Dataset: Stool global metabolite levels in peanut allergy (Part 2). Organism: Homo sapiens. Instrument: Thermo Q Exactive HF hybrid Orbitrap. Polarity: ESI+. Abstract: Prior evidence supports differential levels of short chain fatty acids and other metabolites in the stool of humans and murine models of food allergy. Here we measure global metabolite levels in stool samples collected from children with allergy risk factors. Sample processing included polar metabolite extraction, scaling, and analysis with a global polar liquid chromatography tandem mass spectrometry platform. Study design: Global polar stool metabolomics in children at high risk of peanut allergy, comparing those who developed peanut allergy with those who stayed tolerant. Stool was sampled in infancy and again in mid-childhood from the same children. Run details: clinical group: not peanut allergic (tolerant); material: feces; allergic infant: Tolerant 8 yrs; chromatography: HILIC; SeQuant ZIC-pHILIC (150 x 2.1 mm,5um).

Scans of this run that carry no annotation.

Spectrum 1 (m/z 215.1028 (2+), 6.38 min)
215.1026 622
197.0923 227
179.0818 143
161.0713 66
133.0762 44
116.0709 263
72.0815 213
70.0659 999

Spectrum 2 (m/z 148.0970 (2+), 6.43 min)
148.0972 107
131.0704 999
130.0869 456
113.0598 703
107.8888 114
95.0498 123
94.6878 92
86.2792 112
85.0657 367
82.5517 91
82.5292 96
82.5147 114
82.5030 87
82.4838 90
82.4243 103
78.9810 105
78.9671 113
78.8827 107
75.6169 101
67.0550 185
66.8330 94
58.9401 102

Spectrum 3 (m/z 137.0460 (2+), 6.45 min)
152.6221 9
138.5745 6
137.0460 999
120.0387 7
119.0355 68
110.0353 95
96.2346 6
94.0406 37
86.3697 5
82.1086 5
82.0406 19
78.4371 6
77.7672 5
75.1638 6
55.0300 17

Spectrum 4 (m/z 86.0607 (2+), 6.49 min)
86.0607 999
82.2483 5
78.8274 5
78.7580 6
78.6246 5
69.0343 57

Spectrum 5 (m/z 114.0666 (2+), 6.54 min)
114.0666 999
107.8706 7
97.0651 8
96.2217 7
96.0812 26
86.3580 8
86.0720 63
86.0600 8
86.0040 6
85.9930 7
82.2743 7
82.0641 7
79.0549 32
78.7344 9
78.6709 6
78.6557 8
77.9367 6
72.0451 20
69.0707 33
68.0503 43
64.4117 8
55.0551 7

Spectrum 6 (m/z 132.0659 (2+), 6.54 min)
116.2919 61
114.3219 61
108.5971 71
107.8782 67
103.2236 66
103.0611 61
93.5787 67
93.5710 77
93.5151 72
90.0556 999
89.2723 70
86.0971 892
86.0607 94
85.2885 58
85.2693 79
85.2635 67
85.2080 58
85.1787 64
81.5184 74
81.4341 63
77.9353 72
74.7880 61

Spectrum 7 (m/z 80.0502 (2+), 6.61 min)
80.0502 999
53.0395 19

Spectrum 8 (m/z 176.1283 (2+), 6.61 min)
176.1282 282
158.0811 122
134.0813 228
130.1228 662
130.0864 999
130.0659 126
112.1125 97
112.0760 88
88.0763 195
71.0499 406
70.0659 491

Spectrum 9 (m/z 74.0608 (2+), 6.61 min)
74.0608 999
57.0344 396
56.0504 918

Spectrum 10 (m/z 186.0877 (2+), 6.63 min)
186.0885 318
168.0780 40
128.0708 97
114.0666 999
113.0588 70

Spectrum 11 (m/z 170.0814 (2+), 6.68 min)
170.0814 602
152.0708 430
128.0713 55
124.0759 999
110.0605 253
100.0764 114
96.0816 89
87.0448 324
86.0609 72
84.0450 421

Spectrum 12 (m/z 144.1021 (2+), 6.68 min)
144.1020 542
98.0970 999
98.0606 202
81.0706 70
56.0503 102
55.0551 55

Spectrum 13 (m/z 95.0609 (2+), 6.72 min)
110.3428 15
95.0609 999
86.6886 15
86.6623 15
86.6553 15
82.8822 17
82.8509 17
79.3459 15
79.3403 15
79.3157 20
79.2918 19
77.9389 19
76.0030 16
75.9792 16
75.9744 16
75.9522 16
72.8666 21
72.8446 19
68.0502 305
64.4125 18
59.7331 15
54.0347 162

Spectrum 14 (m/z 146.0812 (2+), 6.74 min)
146.0812 115
100.1126 161
100.0762 528
87.0447 42
86.0607 999
82.0660 83

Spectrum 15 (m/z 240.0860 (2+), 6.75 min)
240.0857 209
222.0876 137
194.0806 43
123.0680 45
114.0666 999

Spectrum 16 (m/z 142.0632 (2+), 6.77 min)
124.0594 102
98.0800 64
97.0720 683
96.0639 999
95.0610 247

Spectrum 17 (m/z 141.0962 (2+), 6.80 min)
123.0556 100
97.0766 52
96.0688 742
95.0610 999
68.0502 50

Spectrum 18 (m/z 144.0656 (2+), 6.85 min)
98.0970 999
81.0706 76
56.0504 65
55.0551 64

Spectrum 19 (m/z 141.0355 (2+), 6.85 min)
123.0555 96
97.0765 66
96.0688 822
95.0610 999
68.0502 61

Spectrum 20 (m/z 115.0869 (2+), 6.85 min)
115.0869 279
97.0765 68
70.0659 999

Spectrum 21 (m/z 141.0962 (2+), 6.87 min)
123.0556 126
97.0767 71
96.0687 809
95.0610 999
68.0503 63

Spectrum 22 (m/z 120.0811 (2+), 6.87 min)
120.0811 999
105.0452 17
103.0547 387
95.0496 34
93.0705 74
91.0550 49

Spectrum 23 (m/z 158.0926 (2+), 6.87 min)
158.0931 170
114.0666 999
112.0761 102

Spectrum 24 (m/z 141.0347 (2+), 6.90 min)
123.0556 106
97.0765 58
96.0688 845
95.0610 999
68.0503 65

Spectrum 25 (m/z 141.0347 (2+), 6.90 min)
123.0555 101
97.0766 65
96.0688 780
95.0610 999
68.0503 50

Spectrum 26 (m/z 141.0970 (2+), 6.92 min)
123.0554 121
97.0763 79
96.0687 763
95.0609 999
68.0502 59
54.0345 52

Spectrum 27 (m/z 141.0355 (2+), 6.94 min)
123.0556 110
97.0766 66
96.0688 893
95.0610 999
68.0503 70

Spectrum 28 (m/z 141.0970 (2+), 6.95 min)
123.0554 109
97.0767 66
96.0688 903
95.0610 999
68.0503 67
54.0347 41

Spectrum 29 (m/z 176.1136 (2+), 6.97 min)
176.1136 81
129.1049 999
111.0815 173

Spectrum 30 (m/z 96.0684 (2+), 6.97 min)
107.8873 105
96.0692 999
94.0567 70
89.3484 75
89.3323 81
85.3603 74
85.2952 90
85.2881 75
81.6372 84
81.6236 80
81.5682 90
81.5498 105
81.5442 96
81.5320 77
78.0904 88
78.0838 74
77.9539 103
77.9211 79
68.0503 121
64.4191 82
58.9387 70
54.1291 80

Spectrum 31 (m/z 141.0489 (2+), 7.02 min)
123.0555 107
97.0768 58
96.0688 829
95.0610 999
68.0504 63

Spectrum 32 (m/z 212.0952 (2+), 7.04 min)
212.0950 999
194.0808 6
168.0680 6
166.0983 22
126.0551 8
123.0116 31
109.0763 6
95.0610 6
90.0918 23
88.0764 12
72.0814 32
70.0660 7
58.0661 48

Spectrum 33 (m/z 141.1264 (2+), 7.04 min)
123.0554 113
97.0765 70
96.0687 841
95.0610 999
68.0503 59

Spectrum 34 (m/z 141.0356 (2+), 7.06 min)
123.0555 134
97.0765 84
96.0688 879
95.0610 999
68.0503 59

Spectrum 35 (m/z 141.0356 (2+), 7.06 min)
123.0555 112
97.0767 78
96.0688 838
95.0610 999
68.0502 58
54.0348 53

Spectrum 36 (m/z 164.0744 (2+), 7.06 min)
164.0735 823
146.0816 58
133.0320 999
118.0689 878
116.0711 336
88.0399 73
87.0268 93
70.0659 884
61.0115 320

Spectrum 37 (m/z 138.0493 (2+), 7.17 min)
156.0302 5
138.0499 999
120.0392 85
111.0391 70
111.0318 13
110.0357 28
96.0451 20
95.0439 32
95.0376 6
94.0660 8
94.0405 14
83.0442 14
82.0406 5
77.9466 5
64.0190 7
55.0300 15

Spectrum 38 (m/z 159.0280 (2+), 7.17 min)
159.0279 999
153.5940 57
115.0704 617
114.0666 424
113.1080 57
113.0799 55
107.8847 45
96.2320 46
89.0798 61
87.0560 70
86.3704 65
86.2200 48
82.5817 44
79.0270 45
78.9034 52
78.8904 60
78.8654 51
75.6973 48
75.5694 50
72.0818 163
71.0694 42
70.0658 318

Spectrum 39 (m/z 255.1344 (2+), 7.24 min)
255.1334 346
237.1226 196
219.1137 112
209.1280 166
197.1285 120
192.1023 88
191.1181 91
176.1075 89
175.1231 999
158.0967 73
156.0768 118
150.0912 51
148.1122 505
146.0964 60
134.0964 272
133.0887 59
132.0808 51
120.0809 61
110.0716 133
94.0658 94
84.0815 292
82.0657 57

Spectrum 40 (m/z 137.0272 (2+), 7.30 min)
119.0354 886
110.0353 999
94.0406 472
82.0406 207
73.0292 167
67.0298 62
65.0064 95
55.0299 151
55.0188 172

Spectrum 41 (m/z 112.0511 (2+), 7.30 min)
112.0509 999
107.8784 10
95.0610 53
95.0246 213
94.0406 44
93.6856 9
86.3634 10
85.3984 10
81.6500 9
81.6106 9
78.0998 10
78.0191 9
77.9437 10
71.6887 9
70.6974 10
69.0456 52
68.0502 11

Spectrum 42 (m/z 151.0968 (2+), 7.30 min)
133.0318 248
115.0756 72
105.0456 46
97.0654 353
95.0497 53
87.0448 231
79.0550 999
71.0500 83
69.0707 268
69.0343 137
67.0551 157
55.0551 52

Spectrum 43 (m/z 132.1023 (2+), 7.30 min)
132.1023 126
115.0392 144
114.0555 56
86.0971 999

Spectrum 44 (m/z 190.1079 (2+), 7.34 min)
190.1092 114
172.0975 79
144.1020 999
98.0970 104
96.0449 82
95.0610 222
69.0709 60

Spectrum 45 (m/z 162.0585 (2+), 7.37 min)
162.0584 865
145.0323 47
144.0656 72
120.0117 310
116.0532 999
102.0553 61
84.0451 52
74.0067 321
70.0659 69

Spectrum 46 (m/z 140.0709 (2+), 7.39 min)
140.0706 999
96.0450 510

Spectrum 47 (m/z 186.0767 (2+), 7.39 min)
168.0777 163
168.0638 435
158.0924 271
150.0547 269
140.0817 349
140.0708 48
138.0547 364
128.0709 373
126.0554 41
125.0475 46
122.0604 999
115.0502 186
114.0666 403
110.0604 45
109.0524 209
96.0451 81
94.0653 141
87.0560 532
82.0659 121
80.0502 79
72.0453 88
69.0456 111

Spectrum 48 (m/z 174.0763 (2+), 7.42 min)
174.0762 538
156.1006 41
156.0656 999
128.0709 269
110.0603 70
84.0451 322
82.0658 287

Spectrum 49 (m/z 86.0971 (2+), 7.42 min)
99.8201 23
94.6264 25
90.3474 26
90.2242 24
86.0970 999
82.4599 27
82.2157 25
78.9132 35
78.9071 38
78.8359 31
78.6847 24
77.9339 28
77.7717 34
75.6390 30
72.4290 28
72.4246 38
72.2846 32
69.0707 92
66.7803 22
66.7192 24
61.4358 25
55.0183 22

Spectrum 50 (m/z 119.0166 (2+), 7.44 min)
119.0164 181
55.0187 999

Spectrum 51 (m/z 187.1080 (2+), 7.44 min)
187.1085 250
169.0691 51
123.0639 95
116.0709 999
70.0660 304

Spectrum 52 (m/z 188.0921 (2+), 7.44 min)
188.0921 890
170.0814 295
152.0705 52
146.0813 999
142.0866 845
129.0547 121
128.0707 149
117.0744 112
116.0709 43
114.0664 218
110.0602 55
101.0603 118
100.0761 189
98.0603 122
86.0970 44
83.0500 195
82.0656 100
70.0658 96
67.0550 42
60.0453 149
56.0503 137
55.0551 122

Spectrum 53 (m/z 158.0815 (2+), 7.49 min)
158.0811 762
140.0709 68
116.0709 999
114.0664 296
112.1123 138
112.0763 529
98.0606 823
88.0769 60
84.0816 64
70.0659 328
68.0502 45
56.0503 144
55.0186 132

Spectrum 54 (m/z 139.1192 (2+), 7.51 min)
139.1193 59
92.1108 999
81.0453 64
55.0187 56

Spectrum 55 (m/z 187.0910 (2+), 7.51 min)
187.0917 999
169.0975 26
169.0813 17
159.0956 32
141.0851 31
139.0587 24
123.0636 55
116.0709 419
88.0594 34
87.0560 55
70.0659 137

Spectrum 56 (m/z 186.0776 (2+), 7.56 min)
168.0790 245
168.0653 121
158.0925 483
150.0554 113
140.0818 540
138.0547 171
126.0668 108
122.0601 496
115.0504 307
109.0527 151
87.0559 999
72.0451 227
69.0457 195

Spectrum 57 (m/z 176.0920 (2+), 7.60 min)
176.0919 999
158.0812 286
141.0549 35
140.0705 171
130.0863 68
129.1048 87
123.0442 32
122.0602 27
116.0708 120
114.0552 28
112.0761 104
102.0554 24
98.0605 265
96.0449 25
94.0657 26
84.0451 268
81.0341 27
80.0503 56
70.0658 50
61.0292 40
56.0503 50
55.0186 40

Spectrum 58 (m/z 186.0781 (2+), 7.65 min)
168.0778 270
158.0925 484
140.0819 589
138.0554 104
122.0602 277
115.0507 274
112.0870 88
87.0560 999
72.0450 195
69.0455 234

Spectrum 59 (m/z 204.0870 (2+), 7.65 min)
204.0869 249
186.0762 999
168.0658 65
142.0499 215
140.0707 55
130.0501 210
114.0553 122
94.0658 42
84.0451 334
68.0503 118

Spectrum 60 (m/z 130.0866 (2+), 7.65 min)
130.0864 514
84.0814 999
84.0451 83

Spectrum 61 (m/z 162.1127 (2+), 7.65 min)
162.1124 566
145.0319 44
144.1020 68
144.0653 98
144.0449 56
134.0603 43
130.0500 55
120.0658 54
120.0116 327
116.1073 999
116.0707 131
116.0532 997
106.0657 66
102.0555 240
98.0969 165
88.0400 126
84.0451 299
74.0067 319
72.0816 74
70.0659 113
56.0503 58
55.0551 82

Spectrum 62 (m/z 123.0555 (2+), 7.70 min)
123.0555 897
95.0609 454
81.0454 999
68.0503 53

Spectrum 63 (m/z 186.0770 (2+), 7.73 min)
168.0790 237
168.0649 142
158.0926 366
142.0499 510
140.0820 536
140.0706 170
138.0549 152
130.0501 512
122.0602 302
115.0503 308
114.0555 445
112.0761 155
87.0560 999
84.0451 837
72.0453 176
69.0454 230
68.0503 416
57.0344 110
